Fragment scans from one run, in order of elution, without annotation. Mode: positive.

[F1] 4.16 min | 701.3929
701.391   100

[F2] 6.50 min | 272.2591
104.070   21
272.259   100

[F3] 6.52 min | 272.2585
104.070   18
272.258   100

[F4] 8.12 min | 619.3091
133.086   3
499.354   10
619.309   100

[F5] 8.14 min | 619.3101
499.360   5
500.364   3
619.309   100

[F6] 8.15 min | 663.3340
543.386   8
544.372   2
661.396   4
663.333   100

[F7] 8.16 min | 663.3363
543.387   6
563.400   2
661.406   2
663.336   100

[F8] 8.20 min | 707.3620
587.413   5
605.432   5
606.434   5
607.432   6
707.364   100

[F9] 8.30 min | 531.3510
530.316   5
531.349   100

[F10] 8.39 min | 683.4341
683.433   100

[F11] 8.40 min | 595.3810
509.273   3
595.382   100

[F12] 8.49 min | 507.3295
111.041   1
127.035   1
142.059   1
155.069   1
156.067   1
171.062   1
200.105   1
243.121   1
379.160   1
381.187   2
421.218   3
507.329   100

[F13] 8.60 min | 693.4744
693.474   100

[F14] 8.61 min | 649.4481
649.450   100

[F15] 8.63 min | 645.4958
133.085   100
169.194   28
177.112   77
627.476   36

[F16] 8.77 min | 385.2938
199.170   1
297.279   11
298.282   3
325.324   1
385.293   100

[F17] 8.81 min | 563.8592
177.113   10
289.168   7
561.397   17
563.859   100

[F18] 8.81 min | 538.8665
102.088   37
133.086   91
144.076   79
166.088   43
177.111   100
210.115   45
283.262   49
289.159   50
333.192   60
340.321   49
341.322   39

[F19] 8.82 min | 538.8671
133.084   100
144.077   35
166.088   63
177.112   80
331.174   28
340.324   29
377.215   25
413.284   23

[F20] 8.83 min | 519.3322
133.086   9
144.078   5
177.115   10
289.155   8
333.188   12
334.195   5
377.214   7
421.247   6
516.323   8
517.368   13
519.330   100

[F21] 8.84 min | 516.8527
133.086   100
144.075   16
166.088   29
177.110   47
187.134   32
188.101   26
283.263   74
284.269   24
289.162   25
333.188   37
334.194   16
377.218   17
378.221   18
419.220   17

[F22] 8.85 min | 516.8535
102.067   38
133.086   93
166.088   45
177.112   56
187.133   70
199.129   28
221.137   34
283.263   100
333.192   55
375.215   32
377.212   74
385.258   32
419.217   29

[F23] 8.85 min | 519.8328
144.074   12
177.112   10
221.137   7
289.161   10
359.210   8
375.204   7
517.311   7
517.365   23
519.833   100

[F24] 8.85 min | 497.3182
131.068   3
133.084   5
144.077   6
166.087   3
177.114   12
188.106   4
217.095   3
221.139   4
333.190   4
377.217   6
494.809   4
497.317   100

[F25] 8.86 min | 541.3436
215.127   82
216.131   9
217.135   3
283.263   100
284.265   19
371.224   3
375.206   3
541.345   18

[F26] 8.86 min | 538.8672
215.128   79
283.263   100

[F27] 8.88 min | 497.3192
133.083   4
144.080   4
166.090   4
177.112   5
289.161   5
333.187   11
375.204   4
377.212   4
419.233   4
427.213   4
481.267   3
497.318   100

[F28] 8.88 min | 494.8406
133.084   87
144.075   100
166.088   56
177.110   94
333.190   69
377.209   65
427.218   58
472.305   48
481.255   64

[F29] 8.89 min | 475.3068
133.083   8
144.077   10
177.111   7
221.134   5
289.158   7
333.189   9
377.208   8
473.342   11
475.305   100

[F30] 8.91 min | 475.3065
133.085   5
144.074   9
166.088   5
177.111   5
282.277   4
333.192   10
377.210   7
437.235   6
463.240   4
473.346   10
475.306   100

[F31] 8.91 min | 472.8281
124.078   38
133.084   100
144.074   58
177.110   73
188.105   34
289.159   67
333.188   54
377.209   39
421.234   63

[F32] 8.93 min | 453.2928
162.029   7
166.088   8
177.113   7
333.193   10
377.212   9
450.286   11
450.781   12
453.290   100

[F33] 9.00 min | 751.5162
751.518   100

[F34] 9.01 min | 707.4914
707.397   2
707.490   100

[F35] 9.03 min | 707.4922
707.492   100

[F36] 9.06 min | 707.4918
707.490   100

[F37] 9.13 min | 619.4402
619.439   100

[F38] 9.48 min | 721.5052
687.445   5
721.506   100

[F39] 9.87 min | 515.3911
398.278   3
515.391   100

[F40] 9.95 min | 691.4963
691.495   100

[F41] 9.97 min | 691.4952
691.495   100

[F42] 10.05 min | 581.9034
111.113   16
133.086   50
144.077   42
166.087   19
177.112   53
210.110   17
283.262   100
284.271   20
333.190   32
421.250   35
569.306   21

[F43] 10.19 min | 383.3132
212.232   3
214.252   6
215.254   4
338.376   4
368.388   6
383.313   100

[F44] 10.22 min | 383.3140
212.232   2
214.251   4
215.255   2
368.384   2
383.313   100

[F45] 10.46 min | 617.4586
617.458   100

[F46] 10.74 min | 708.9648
144.075   9
166.090   7
177.112   8
333.190   7
377.216   9
421.239   7
708.964   100

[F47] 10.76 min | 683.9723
131.070   39
133.085   100
144.076   86
166.088   49
177.109   62
188.102   45
210.113   23
221.139   33
254.135   26
333.192   40
377.215   39
421.238   33

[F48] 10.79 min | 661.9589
102.066   36
111.116   34
133.085   100
144.079   84
166.087   61
177.111   100
188.102   29
210.120   50
333.189   33
377.215   32
613.339   31

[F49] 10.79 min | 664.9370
117.092   4
133.085   4
144.076   11
166.086   6
177.112   4
210.115   4
421.245   4
664.936   100

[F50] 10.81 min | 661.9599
133.083   83
144.076   100
166.089   37
177.112   71
188.103   49
221.137   23
232.130   28
265.162   31
421.238   34
659.472   36

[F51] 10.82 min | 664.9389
166.089   6
177.112   7
664.937   100

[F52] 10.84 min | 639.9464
131.071   28
133.085   100
144.076   86
155.095   50
166.092   56
177.112   85
188.104   39
221.138   47
232.130   26
289.166   26
377.215   57
421.236   30
479.239   27
543.378   36

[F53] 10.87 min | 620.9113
144.074   10
177.112   7
378.229   4
613.348   5
620.910   100

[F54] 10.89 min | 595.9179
102.067   42
133.085   80
144.076   52
166.089   60
177.113   100
188.098   28
221.139   26
333.187   28
377.216   44
421.233   33
422.253   22
569.317   22

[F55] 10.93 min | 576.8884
144.078   20
177.112   17
576.888   100

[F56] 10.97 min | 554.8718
144.074   20
166.088   9
177.113   8
377.208   7
554.870   100

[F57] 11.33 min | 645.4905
643.463   2
645.491   100

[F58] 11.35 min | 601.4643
601.464   100

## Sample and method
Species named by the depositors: Homo sapiens
Instrument: maXis
Health: no asthma
Material: child mattress dust
Dataset: Mattress Dust
Tags: asthma
Accession: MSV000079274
